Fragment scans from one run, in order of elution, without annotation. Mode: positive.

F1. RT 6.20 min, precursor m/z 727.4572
87.043 (14)
89.058 (31)
133.085 (54)
177.111 (32)
221.138 (19)
227.200 (22)
243.152 (11)
247.205 (16)
265.164 (12)
291.230 (17)
716.448 (14)
716.951 (11)
724.959 (100)
725.459 (77)

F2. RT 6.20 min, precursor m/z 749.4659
85.100 (9)
89.058 (33)
124.079 (10)
133.085 (51)
177.110 (31)
221.137 (17)
227.200 (40)
247.205 (16)
265.164 (10)
291.231 (19)
738.461 (11)
746.529 (18)
746.973 (100)
747.476 (81)

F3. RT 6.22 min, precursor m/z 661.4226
89.058 (68)
121.063 (24)
133.085 (81)
177.111 (57)
199.124 (18)
221.139 (26)
227.200 (100)
243.150 (20)
247.205 (22)
291.232 (38)
658.475 (35)
658.920 (80)
659.423 (59)
659.921 (30)

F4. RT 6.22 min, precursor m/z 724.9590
87.042 (14)
89.058 (52)
121.064 (17)
133.085 (49)
177.111 (36)
221.137 (24)
227.200 (43)
247.204 (26)
291.231 (18)
721.437 (21)
722.482 (33)
722.984 (24)
723.442 (15)
724.962 (100)

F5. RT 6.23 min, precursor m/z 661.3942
89.058 (17)
121.064 (7)
133.084 (23)
177.111 (16)
221.137 (8)
227.200 (64)
228.203 (10)
247.205 (8)
650.405 (8)
658.475 (25)
658.919 (33)
659.422 (23)
659.476 (13)
661.398 (100)

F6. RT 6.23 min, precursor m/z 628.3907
85.101 (31)
89.058 (72)
121.062 (30)
133.084 (100)
177.112 (52)
188.103 (26)
227.200 (37)
247.203 (44)
254.144 (23)
276.153 (26)
291.231 (49)
451.228 (28)
625.361 (28)
628.398 (23)

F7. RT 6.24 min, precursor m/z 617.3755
89.058 (22)
121.064 (10)
133.085 (25)
177.112 (19)
221.137 (12)
227.200 (100)
228.203 (21)
291.231 (9)
597.418 (9)
614.447 (37)
614.893 (20)
615.396 (17)
615.450 (15)
617.371 (93)

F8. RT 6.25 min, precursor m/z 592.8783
85.100 (20)
89.059 (70)
121.063 (31)
133.085 (69)
177.112 (62)
221.138 (33)
227.199 (100)
247.204 (23)
291.232 (28)
584.373 (22)
589.357 (49)
590.360 (40)
591.354 (33)
592.878 (79)

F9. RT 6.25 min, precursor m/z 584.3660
85.100 (31)
89.058 (99)
121.064 (34)
133.084 (100)
165.091 (25)
177.112 (57)
188.100 (20)
210.116 (28)
221.138 (26)
227.200 (94)
232.131 (31)
247.205 (31)
291.230 (33)
451.234 (20)

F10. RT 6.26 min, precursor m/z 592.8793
89.059 (59)
121.063 (26)
133.085 (90)
155.099 (25)
177.111 (56)
221.137 (25)
227.199 (86)
247.204 (41)
291.229 (19)
584.368 (46)
589.357 (100)
590.363 (82)
591.355 (60)
592.878 (92)

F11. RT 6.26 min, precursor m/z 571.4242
89.058 (13)
121.064 (5)
133.084 (15)
165.089 (3)
177.110 (6)
221.136 (5)
227.199 (100)
228.202 (16)
247.203 (5)
291.233 (4)
553.395 (14)
554.398 (4)
562.349 (3)
571.423 (8)

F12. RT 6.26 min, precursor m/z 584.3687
89.058 (45)
121.062 (16)
133.084 (60)
144.073 (13)
165.088 (17)
177.111 (35)
227.200 (100)
228.204 (14)
232.130 (18)
247.204 (15)
291.234 (22)
407.202 (13)
451.228 (13)
581.333 (28)

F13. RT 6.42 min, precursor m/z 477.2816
89.058 (1)
97.100 (1)
165.090 (14)
166.093 (2)
227.803 (1)
251.047 (2)
391.169 (2)
419.230 (1)
419.274 (1)
441.337 (2)
459.350 (1)
460.347 (1)
475.303 (1)
477.281 (100)

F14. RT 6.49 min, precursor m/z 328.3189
77.003 (4)
95.017 (2)
104.071 (7)
123.120 (2)
151.145 (2)
153.020 (2)
183.096 (2)
221.229 (2)
235.172 (2)
248.138 (2)
269.190 (2)
299.265 (2)
310.306 (5)
328.320 (100)

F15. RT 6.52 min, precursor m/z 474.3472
95.084 (16)
117.089 (100)
121.065 (21)
140.075 (16)
161.130 (15)
165.090 (25)
175.131 (43)
233.174 (55)
251.044 (24)
307.117 (18)
403.333 (15)
405.217 (15)
419.231 (22)
474.342 (28)

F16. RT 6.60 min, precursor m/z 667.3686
89.056 (25)
124.080 (11)
133.089 (14)
188.101 (16)
254.226 (11)
427.286 (32)
481.252 (10)
487.302 (19)
548.320 (12)
607.339 (26)
608.343 (16)
664.371 (20)
665.388 (41)
667.374 (100)

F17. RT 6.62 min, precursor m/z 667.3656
89.057 (18)
133.083 (13)
155.090 (6)
177.111 (12)
242.279 (5)
253.211 (8)
487.292 (7)
488.299 (7)
547.329 (15)
548.327 (6)
607.345 (22)
664.369 (7)
665.386 (21)
667.368 (100)

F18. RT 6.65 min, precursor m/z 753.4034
131.082 (8)
453.298 (7)
513.323 (5)
573.343 (18)
633.366 (13)
691.404 (12)
693.375 (31)
694.389 (10)
695.390 (7)
749.401 (6)
750.419 (13)
751.418 (28)
751.510 (9)
753.406 (100)

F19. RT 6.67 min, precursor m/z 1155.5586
795.437 (10)
854.474 (9)
915.477 (19)
975.481 (16)
1033.541 (9)
1034.530 (13)
1035.510 (13)
1095.557 (18)
1096.532 (10)
1097.552 (12)
1151.592 (28)
1152.574 (13)
1153.585 (30)
1155.563 (100)

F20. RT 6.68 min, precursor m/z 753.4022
133.085 (5)
157.120 (7)
453.296 (6)
454.301 (6)
513.318 (6)
573.342 (8)
574.358 (5)
633.362 (14)
693.385 (18)
694.399 (8)
750.405 (8)
751.430 (28)
751.830 (5)
753.404 (100)

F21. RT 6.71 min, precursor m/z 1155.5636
855.445 (6)
856.449 (7)
915.465 (10)
916.477 (6)
975.487 (10)
1035.529 (16)
1036.538 (7)
1093.563 (12)
1095.543 (14)
1096.554 (7)
1151.559 (13)
1152.573 (11)
1153.586 (36)
1155.560 (100)

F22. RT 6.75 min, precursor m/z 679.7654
85.101 (25)
89.058 (60)
133.084 (94)
177.113 (50)
221.140 (60)
227.199 (24)
333.184 (28)
499.296 (24)
559.333 (29)
619.336 (30)
676.727 (38)
677.425 (44)
677.476 (100)
679.770 (62)

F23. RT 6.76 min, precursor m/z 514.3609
117.093 (100)
175.133 (35)
227.198 (54)
233.171 (44)
243.151 (45)
244.173 (35)
244.986 (32)
255.226 (48)
292.229 (39)
330.737 (34)
342.702 (32)
495.339 (46)
511.824 (41)
512.341 (47)

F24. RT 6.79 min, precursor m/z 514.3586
99.080 (21)
117.089 (100)
137.130 (30)
163.144 (37)
177.112 (32)
185.990 (25)
189.166 (23)
215.179 (27)
233.188 (27)
244.182 (25)
311.297 (23)
373.688 (22)
391.291 (29)
407.309 (25)

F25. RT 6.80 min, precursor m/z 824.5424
133.086 (9)
177.113 (4)
191.180 (3)
242.278 (3)
283.238 (3)
595.329 (3)
649.387 (4)
763.425 (3)
765.410 (3)
821.503 (6)
821.591 (4)
822.008 (4)
822.521 (3)
824.544 (100)

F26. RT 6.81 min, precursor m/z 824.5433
87.041 (7)
89.057 (11)
133.086 (4)
255.228 (3)
275.274 (4)
736.465 (4)
736.509 (3)
821.521 (8)
822.015 (4)
822.282 (4)
822.470 (4)
822.533 (6)
822.997 (4)
824.543 (100)

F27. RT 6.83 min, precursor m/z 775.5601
89.059 (13)
118.090 (5)
133.084 (13)
177.113 (5)
215.143 (5)
255.233 (100)
256.233 (36)
258.213 (4)
657.372 (5)
717.428 (6)
757.521 (6)
771.451 (7)
773.031 (4)
775.568 (16)

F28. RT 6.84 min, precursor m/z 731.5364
81.068 (3)
87.043 (3)
89.061 (4)
119.086 (2)
133.085 (3)
255.201 (4)
255.231 (100)
256.234 (13)
257.240 (5)
311.272 (5)
431.318 (3)
507.288 (3)
713.502 (5)
731.530 (11)

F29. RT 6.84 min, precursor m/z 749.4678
89.057 (12)
133.083 (12)
311.268 (10)
371.291 (9)
451.322 (10)
453.294 (17)
513.316 (13)
611.373 (10)
633.359 (18)
691.395 (9)
691.459 (9)
693.390 (32)
746.482 (10)
749.463 (100)

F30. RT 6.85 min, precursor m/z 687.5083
89.059 (7)
133.084 (6)
177.108 (6)
255.231 (100)
256.233 (20)
257.238 (3)
463.256 (4)
669.478 (6)
670.479 (3)
684.405 (3)
685.399 (2)
687.510 (22)

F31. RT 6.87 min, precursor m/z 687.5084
87.044 (4)
89.058 (9)
120.099 (2)
133.056 (3)
133.084 (17)
175.097 (3)
222.141 (3)
255.230 (100)
256.235 (22)
291.224 (3)
669.486 (10)
670.480 (3)
684.405 (3)
687.508 (17)

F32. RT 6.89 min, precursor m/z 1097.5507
131.084 (6)
173.130 (7)
797.449 (8)
857.468 (11)
858.458 (7)
977.512 (10)
1035.560 (8)
1037.522 (18)
1038.529 (9)
1039.532 (7)
1093.554 (9)
1094.565 (14)
1095.575 (39)
1097.559 (100)

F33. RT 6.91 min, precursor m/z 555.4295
89.058 (6)
133.084 (3)
255.231 (100)
256.234 (14)
257.235 (3)
537.398 (18)
538.406 (5)
553.333 (6)
555.431 (9)

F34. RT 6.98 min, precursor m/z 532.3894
99.079 (10)
107.086 (5)
117.090 (70)
146.112 (9)
163.146 (9)
175.131 (22)
204.154 (6)
233.171 (24)
283.186 (5)
292.201 (7)
415.293 (5)
501.305 (9)
529.337 (100)
530.337 (78)

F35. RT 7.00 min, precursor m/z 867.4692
147.112 (6)
185.130 (8)
567.368 (15)
627.385 (15)
684.419 (7)
687.412 (9)
747.427 (7)
807.452 (15)
808.453 (10)
809.458 (7)
863.481 (8)
864.505 (8)
865.493 (34)
867.474 (100)

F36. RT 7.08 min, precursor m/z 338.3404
83.089 (15)
91.054 (10)
119.047 (10)
121.101 (6)
125.132 (6)
128.097 (7)
149.134 (8)
163.145 (6)
190.171 (7)
221.152 (9)
227.218 (8)
229.043 (10)
321.320 (15)
338.344 (100)

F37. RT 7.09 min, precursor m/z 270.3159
85.095 (8)
127.152 (10)
133.062 (7)
145.061 (8)
164.145 (11)
228.237 (10)
248.034 (6)
257.114 (6)
270.318 (100)

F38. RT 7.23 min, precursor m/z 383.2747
87.041 (4)
121.101 (13)
165.092 (4)
205.190 (3)
262.250 (4)
278.137 (9)
285.194 (5)
313.281 (3)
317.253 (5)
365.308 (4)
368.316 (4)
381.329 (4)
383.275 (100)

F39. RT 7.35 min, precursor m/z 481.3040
89.057 (14)
117.089 (8)
123.106 (10)
173.130 (10)
199.166 (11)
232.988 (9)
283.260 (55)
423.361 (9)
426.218 (10)
447.362 (14)
463.329 (10)
478.398 (11)
479.330 (9)
481.308 (100)

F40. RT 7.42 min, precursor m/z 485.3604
85.102 (9)
99.079 (7)
102.054 (6)
119.089 (5)
197.137 (7)
202.054 (5)
219.120 (7)
245.145 (7)
277.228 (7)
305.211 (5)
386.366 (8)
427.380 (5)
483.331 (7)
485.358 (100)

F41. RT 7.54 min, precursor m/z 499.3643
89.059 (6)
95.084 (4)
107.050 (4)
107.084 (3)
127.100 (3)
134.094 (4)
146.098 (3)
203.179 (3)
232.129 (4)
236.151 (3)
337.264 (3)
497.056 (3)
497.339 (3)
499.358 (100)

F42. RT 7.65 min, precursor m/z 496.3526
89.057 (98)
99.081 (34)
117.088 (44)
133.085 (100)
146.094 (38)
155.099 (25)
166.092 (30)
177.112 (54)
283.263 (28)
373.223 (47)
485.338 (82)
485.842 (29)
493.845 (40)
494.576 (40)

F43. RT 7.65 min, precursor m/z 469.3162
95.083 (7)
98.104 (5)
141.072 (4)
191.180 (5)
200.193 (5)
257.240 (4)
351.698 (4)
439.330 (4)
441.273 (8)
466.314 (7)
466.402 (4)
466.530 (6)
467.536 (9)
469.314 (100)

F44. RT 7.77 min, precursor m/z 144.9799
103.951 (2)
121.964 (100)
122.965 (4)
123.961 (2)
127.096 (3)
131.962 (58)
144.981 (16)

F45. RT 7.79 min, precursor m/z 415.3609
97.098 (6)
109.100 (4)
123.078 (4)
151.074 (100)
152.074 (8)
175.110 (5)
175.147 (4)
178.100 (10)
191.108 (12)
271.206 (17)
309.296 (5)
396.421 (6)
413.321 (5)
413.345 (5)

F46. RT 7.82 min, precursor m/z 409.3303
85.096 (27)
107.083 (38)
110.101 (35)
141.054 (31)
151.052 (38)
163.071 (37)
177.092 (100)
193.115 (31)
237.242 (31)
309.331 (29)
350.236 (37)
351.184 (46)
369.236 (58)
393.324 (29)

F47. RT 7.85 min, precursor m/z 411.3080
77.092 (13)
95.087 (10)
113.131 (9)
134.105 (8)
151.071 (15)
192.187 (10)
201.191 (9)
282.145 (8)
303.189 (8)
349.236 (9)
368.166 (8)
398.166 (9)
403.202 (10)
411.305 (100)

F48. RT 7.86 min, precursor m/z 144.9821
103.048 (6)
121.964 (100)
122.969 (3)
131.961 (58)
144.982 (35)

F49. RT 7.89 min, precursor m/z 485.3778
81.029 (13)
97.099 (5)
108.087 (8)
113.134 (12)
117.091 (8)
143.043 (5)
173.153 (12)
185.132 (9)
227.215 (5)
263.276 (5)
311.296 (10)
377.151 (6)
404.334 (5)
485.380 (100)

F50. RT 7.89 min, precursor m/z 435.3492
98.983 (100)
124.087 (7)
136.079 (5)
141.125 (5)
143.083 (5)
149.131 (5)
151.074 (43)
173.024 (5)
194.993 (4)
196.977 (4)
276.184 (6)
305.290 (7)
315.304 (5)
433.357 (10)

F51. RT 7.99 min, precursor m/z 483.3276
121.096 (9)
164.149 (7)
165.087 (7)
175.144 (9)
201.036 (8)
253.238 (7)
279.232 (12)
361.319 (8)
367.247 (10)
397.768 (9)
478.382 (9)
481.352 (64)
481.556 (18)
483.330 (100)

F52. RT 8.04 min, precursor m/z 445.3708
133.083 (9)
164.081 (20)
165.090 (94)
177.094 (14)
189.091 (10)
189.119 (12)
195.121 (11)
205.119 (18)
206.123 (9)
301.219 (10)
311.298 (8)
427.355 (100)
428.364 (74)
443.327 (9)

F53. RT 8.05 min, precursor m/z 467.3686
95.085 (7)
121.099 (18)
123.120 (8)
133.100 (8)
134.089 (8)
187.111 (7)
242.284 (7)
276.121 (9)
290.145 (10)
349.301 (8)
361.273 (7)
465.179 (8)
465.310 (11)
467.372 (100)

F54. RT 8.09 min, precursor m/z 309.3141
76.033 (4)
87.041 (4)
95.082 (8)
96.089 (6)
123.113 (4)
167.142 (4)
239.234 (9)
253.276 (4)
270.276 (8)
276.200 (4)
292.304 (5)
294.199 (4)
307.313 (8)
309.311 (100)

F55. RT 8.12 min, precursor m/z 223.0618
103.034 (13)
135.966 (14)
137.963 (25)
149.129 (14)
155.975 (22)
159.946 (15)
190.999 (52)
193.000 (19)
207.031 (100)
208.005 (21)
208.030 (38)
209.014 (29)
210.003 (31)
223.065 (56)

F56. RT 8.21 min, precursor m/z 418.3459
89.063 (7)
122.070 (5)
131.086 (5)
132.088 (5)
150.065 (5)
175.076 (9)
177.090 (25)
227.193 (6)
298.868 (5)
311.292 (100)
312.297 (25)
379.419 (5)
400.348 (5)
418.348 (11)

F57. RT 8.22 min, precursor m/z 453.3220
81.067 (41)
98.963 (25)
98.983 (100)
167.137 (32)
187.033 (35)
303.310 (22)
323.205 (23)
323.290 (25)
336.346 (33)
381.247 (30)
415.329 (30)
425.278 (31)
434.326 (38)
451.327 (31)

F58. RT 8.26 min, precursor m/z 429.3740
136.082 (9)
149.097 (15)
164.082 (14)
165.052 (15)
165.090 (100)
166.092 (15)
175.059 (9)
177.084 (13)
191.107 (10)
205.125 (16)
257.191 (12)
427.296 (39)
427.354 (10)
429.368 (70)

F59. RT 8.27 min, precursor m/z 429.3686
137.057 (11)
142.164 (8)
149.097 (9)
160.123 (9)
165.093 (57)
167.062 (9)
175.116 (12)
177.128 (14)
206.130 (9)
318.251 (8)
388.364 (9)
404.250 (10)
427.304 (34)
429.373 (100)

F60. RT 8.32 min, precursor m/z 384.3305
95.084 (7)
97.104 (5)
119.085 (8)
129.094 (10)
163.148 (11)
189.071 (7)
227.201 (9)
293.168 (10)
338.308 (7)
338.351 (17)
367.345 (9)
382.328 (10)
382.441 (9)
384.330 (100)

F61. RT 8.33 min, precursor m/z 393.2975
91.055 (4)
109.099 (9)
143.086 (3)
149.022 (13)
150.030 (5)
151.077 (4)
167.028 (9)
184.074 (4)
239.098 (4)
243.198 (4)
302.290 (4)
390.060 (3)
391.298 (5)
393.297 (100)

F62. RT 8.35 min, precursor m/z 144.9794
103.954 (3)
121.964 (100)
123.963 (6)
131.961 (78)
133.956 (3)
144.980 (39)

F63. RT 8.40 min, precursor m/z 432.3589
80.973 (12)
81.069 (8)
98.983 (73)
109.099 (9)
151.077 (11)
164.081 (34)
165.087 (9)
167.070 (20)
176.080 (12)
189.090 (14)
191.107 (100)
217.126 (11)
430.320 (11)
432.359 (72)

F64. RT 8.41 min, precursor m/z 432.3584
98.983 (63)
151.075 (10)
152.079 (14)
163.075 (5)
164.081 (41)
165.090 (5)
167.070 (4)
189.091 (20)
191.105 (100)
192.106 (4)
203.105 (8)
414.340 (8)
415.362 (5)
432.359 (85)

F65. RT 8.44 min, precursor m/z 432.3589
98.982 (40)
135.080 (7)
151.074 (19)
152.079 (11)
164.081 (24)
165.086 (9)
166.098 (6)
176.079 (5)
189.090 (10)
191.105 (100)
192.111 (12)
414.344 (5)
415.358 (8)
432.359 (82)

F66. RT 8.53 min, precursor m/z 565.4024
95.081 (6)
101.062 (5)
109.098 (8)
123.115 (5)
175.131 (6)
228.805 (6)
282.286 (9)
310.305 (5)
311.294 (10)
327.333 (7)
404.271 (6)
562.333 (7)
563.332 (6)
565.408 (100)

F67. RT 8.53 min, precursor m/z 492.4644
109.097 (27)
133.084 (49)
135.098 (22)
165.091 (30)
178.109 (27)
195.120 (26)
291.080 (27)
296.296 (30)
332.371 (25)
335.799 (34)
338.334 (25)
404.404 (31)
473.345 (23)
492.464 (100)

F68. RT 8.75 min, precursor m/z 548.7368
117.090 (88)
118.093 (18)
133.082 (25)
165.090 (19)
175.130 (29)
199.164 (82)
227.198 (100)
233.177 (20)
262.247 (19)
296.264 (24)
408.364 (22)
475.858 (19)
545.380 (27)
546.387 (17)

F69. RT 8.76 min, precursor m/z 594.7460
86.059 (59)
117.053 (65)
117.087 (84)
143.105 (36)
227.200 (39)
233.175 (56)
255.229 (44)
310.310 (100)
556.476 (43)
573.491 (94)
574.493 (66)
575.489 (40)
591.499 (37)
592.494 (46)

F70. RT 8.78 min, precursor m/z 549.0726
108.084 (16)
117.090 (100)
146.112 (21)
166.126 (19)
171.134 (32)
175.133 (64)
179.073 (17)
227.192 (13)
233.179 (14)
255.237 (32)
282.275 (36)
291.214 (21)
546.499 (15)
547.396 (19)

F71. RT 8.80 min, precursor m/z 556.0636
99.078 (6)
117.090 (37)
119.089 (7)
186.124 (23)
215.143 (10)
291.219 (6)
302.204 (13)
339.263 (12)
357.280 (47)
358.275 (6)
429.291 (7)
480.464 (7)
553.410 (100)
554.410 (50)

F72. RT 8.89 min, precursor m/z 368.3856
79.051 (6)
81.066 (6)
85.100 (8)
127.140 (5)
139.076 (5)
161.130 (5)
183.185 (5)
184.188 (9)
268.268 (6)
295.315 (6)
324.299 (6)
349.317 (10)
366.378 (12)
368.387 (100)

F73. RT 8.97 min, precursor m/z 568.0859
117.089 (97)
146.111 (15)
175.130 (44)
199.134 (22)
233.178 (31)
234.173 (17)
282.276 (95)
299.299 (21)
309.327 (21)
310.309 (100)
311.312 (44)
327.345 (15)
565.574 (59)
566.562 (41)

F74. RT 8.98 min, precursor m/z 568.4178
117.089 (75)
175.132 (56)
233.175 (34)
281.294 (22)
282.279 (71)
283.281 (25)
291.216 (15)
299.306 (36)
309.231 (15)
309.327 (28)
310.306 (100)
311.310 (20)
565.571 (92)
566.570 (33)

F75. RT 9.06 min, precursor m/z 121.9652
81.063 (5)
98.954 (6)
105.065 (4)
121.965 (100)

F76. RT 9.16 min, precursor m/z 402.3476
97.103 (5)
124.048 (6)
136.053 (10)
137.059 (41)
150.066 (12)
176.083 (5)
177.088 (24)
178.099 (7)
235.105 (5)
283.174 (6)
333.089 (5)
340.361 (8)
400.350 (6)
402.348 (100)

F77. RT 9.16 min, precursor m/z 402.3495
107.046 (2)
121.060 (3)
136.053 (7)
137.058 (24)
138.063 (13)
149.096 (2)
163.073 (4)
177.089 (23)
178.095 (5)
191.108 (2)
200.125 (3)
400.276 (4)
400.303 (3)
402.349 (100)

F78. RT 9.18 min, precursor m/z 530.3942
121.065 (4)
137.095 (6)
147.079 (4)
164.082 (22)
165.090 (92)
166.092 (7)
205.115 (4)
265.106 (14)
430.311 (4)
430.379 (100)
431.383 (19)
432.382 (5)
527.392 (4)
530.393 (9)

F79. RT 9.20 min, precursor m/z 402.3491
113.056 (6)
118.085 (7)
131.085 (8)
137.058 (58)
138.064 (21)
149.056 (13)
151.074 (6)
177.090 (53)
354.240 (11)
400.227 (11)
400.256 (7)
400.316 (11)
400.369 (10)
402.348 (100)

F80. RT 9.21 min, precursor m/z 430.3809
137.060 (8)
137.098 (8)
151.074 (20)
164.084 (16)
165.058 (8)
165.090 (100)
166.095 (8)
167.069 (63)
177.089 (12)
193.085 (12)
203.106 (13)
219.140 (13)
428.306 (17)
430.380 (96)

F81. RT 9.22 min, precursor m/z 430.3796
149.089 (9)
151.072 (17)
163.110 (9)
165.051 (13)
165.089 (100)
167.067 (31)
167.104 (8)
169.196 (9)
187.107 (7)
190.093 (8)
191.100 (10)
205.121 (8)
428.306 (11)
430.378 (95)

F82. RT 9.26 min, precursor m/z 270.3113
97.100 (8)
120.079 (9)
268.264 (10)
270.315 (100)

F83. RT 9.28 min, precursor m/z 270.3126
85.100 (13)
113.122 (7)
158.149 (6)
224.191 (4)
234.175 (5)
253.086 (7)
270.314 (100)

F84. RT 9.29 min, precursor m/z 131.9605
86.094 (13)
121.944 (6)
121.965 (100)
131.960 (96)

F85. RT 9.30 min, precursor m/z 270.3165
88.073 (4)
127.147 (5)
177.061 (4)
253.201 (7)
270.313 (100)

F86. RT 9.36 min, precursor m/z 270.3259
85.098 (65)
102.091 (56)
129.829 (74)
153.134 (100)
158.187 (60)
240.239 (91)

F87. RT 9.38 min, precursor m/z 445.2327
88.045 (18)
124.126 (17)
133.084 (13)
139.072 (14)
151.072 (16)
165.089 (14)
173.098 (12)
175.130 (17)
264.969 (13)
385.341 (13)
399.233 (12)
442.334 (16)
442.446 (17)
443.333 (100)

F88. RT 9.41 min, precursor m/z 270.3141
139.112 (3)
270.314 (100)

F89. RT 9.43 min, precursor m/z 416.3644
122.072 (2)
123.078 (2)
135.082 (3)
150.064 (8)
151.074 (86)
152.078 (8)
163.072 (4)
164.114 (2)
177.090 (6)
178.094 (3)
191.108 (15)
205.121 (10)
373.305 (2)
416.365 (100)

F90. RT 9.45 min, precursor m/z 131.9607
86.093 (10)
121.964 (100)
123.090 (2)
131.960 (39)

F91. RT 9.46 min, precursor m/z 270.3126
85.098 (5)
155.068 (4)
156.168 (3)
210.193 (4)
254.250 (5)
267.908 (3)
270.315 (100)

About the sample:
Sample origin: Homo sapiens
Acquired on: maXis impact HD
Extract: 90% ethanol-water
Material: stool (fecal swab)
Method: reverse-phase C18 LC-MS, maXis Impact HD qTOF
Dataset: American Gut Phase 1 - Metabolomics
Tags: human, stool, fecal, metabolome
MassIVE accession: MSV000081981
